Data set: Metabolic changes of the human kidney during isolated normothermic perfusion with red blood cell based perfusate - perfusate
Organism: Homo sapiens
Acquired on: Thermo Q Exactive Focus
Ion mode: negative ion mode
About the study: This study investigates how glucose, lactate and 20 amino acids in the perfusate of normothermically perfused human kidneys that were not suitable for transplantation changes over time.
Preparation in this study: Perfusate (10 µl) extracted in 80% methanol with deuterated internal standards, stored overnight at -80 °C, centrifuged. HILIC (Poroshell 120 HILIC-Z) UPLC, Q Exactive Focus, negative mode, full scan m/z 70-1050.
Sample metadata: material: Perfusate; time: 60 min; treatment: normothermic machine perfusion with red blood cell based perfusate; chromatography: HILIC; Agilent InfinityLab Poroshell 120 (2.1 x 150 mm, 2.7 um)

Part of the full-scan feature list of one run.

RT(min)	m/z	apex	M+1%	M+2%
0.31	163.912	2.9e5	-	-
0.31	197.061	2.6e5	-	-
0.31	289.087	2.6e5	-	-
0.31	259.819	2.5e5	-	-
0.31	256.820	2.3e5	-	-
0.31	415.696	2.1e5	-	-
0.31	362.743	2.1e5	33	58
0.31	200.903	2.0e5	-	-
0.31	261.819	1.8e5	-	-
0.31	360.742	1.7e5	-	-
0.31	381.112	1.7e5	-	-
0.31	462.668	1.7e5	35	40
0.31	264.821	1.6e5	-	-
0.31	397.107	1.5e5	40	-
0.31	258.818	1.5e5	-	-
0.31	238.912	1.3e5	-	-
0.31	359.744	1.3e5	-	-
0.31	243.066	1.3e5	-	-
0.31	106.926	1.3e5	-	-
0.31	149.060	1.3e5	-	-
0.31	163.917	1.2e5	-	-
0.31	356.744	1.2e5	-	-
0.31	459.669	1.2e5	-	-
0.31	227.071	1.2e5	-	-
0.31	361.743	1.2e5	-	-
0.31	456.670	1.2e5	-	-
0.31	141.923	1.1e5	-	-
0.31	197.856	1.1e5	-	-
0.31	348.898	1.0e5	-	-
0.31	460.668	9.5e4	-	-
0.31	261.838	9.0e4	-	-
0.31	149.024	8.4e4	-	-
0.31	383.705	8.3e4	-	-
0.31	461.669	8.3e4	-	-
0.31	264.968	8.0e4	-	-
0.31	358.743	8.0e4	-	-
0.31	337.905	7.8e4	-	-
0.31	165.055	7.4e4	-	-
0.31	662.518	6.4e4	-	-
0.31	560.594	6.3e4	-	-
0.31	183.004	6.1e4	-	-
0.31	127.897	5.8e4	-	-
0.31	458.668	5.4e4	-	-
0.31	201.055	5.0e4	-	-
0.31	258.844	4.9e4	-	-
0.31	559.595	4.7e4	-	-
0.31	585.853	4.6e4	-	-
0.31	661.519	4.0e4	-	-
0.31	660.517	4.0e4	-	-
0.31	166.914	3.7e4	-	-
0.31	297.243	3.6e4	-	-
0.32	700.475	3.0e5	63	19
0.32	497.632	2.7e5	40	-
0.32	616.554	2.7e5	-	-
0.32	338.760	2.4e5	34	13
0.32	319.776	2.4e5	-	-
0.32	260.818	2.4e5	-	-
0.32	249.970	2.2e5	-	-
0.32	661.611	2.2e5	-	-
0.32	219.175	2.1e5	18	-
0.32	600.551	2.0e5	54	-
0.32	334.745	2.0e5	33	35
0.32	617.553	2.0e5	52	-
0.32	438.686	1.8e5	43	-
0.32	697.481	1.6e5	60	-
0.32	360.785	1.6e5	30	-
0.32	200.850	1.6e5	-	-
0.32	259.864	1.5e5	-	-
0.32	257.846	1.2e5	-	-
0.32	300.775	1.2e5	-	-
0.32	312.790	1.0e5	-	-
0.32	614.558	1.0e5	-	-
0.32	138.890	9.8e4	-	-
0.32	538.611	9.5e4	-	-
0.32	412.715	9.5e4	-	-
0.32	597.556	9.0e4	39	-
0.32	642.549	7.9e4	-	-
0.32	300.979	7.7e4	-	-
0.32	186.925	6.9e4	-	-
0.32	436.691	6.9e4	-	-
0.32	258.864	6.7e4	-	-
0.32	100.933	6.6e4	-	-
0.32	442.700	6.6e4	-	-
0.32	142.924	6.6e4	-	-
0.32	100.926	6.5e4	-	-
0.32	200.858	6.3e4	-	-
0.32	346.992	6.0e4	-	-
0.32	562.594	5.7e4	-	-
0.32	108.922	5.4e4	-	-
0.32	113.926	5.3e4	-	-
0.32	315.771	4.9e4	-	-
0.32	301.774	4.8e4	-	-
0.32	542.625	4.4e4	-	-
0.32	191.107	4.4e4	-	-
0.32	254.852	4.3e4	-	-
0.32	145.050	4.1e4	-	-
0.32	177.055	4.1e4	-	-
0.32	297.781	4.1e4	-	-
0.32	150.056	3.9e4	-	-
0.32	179.071	3.8e4	-	-
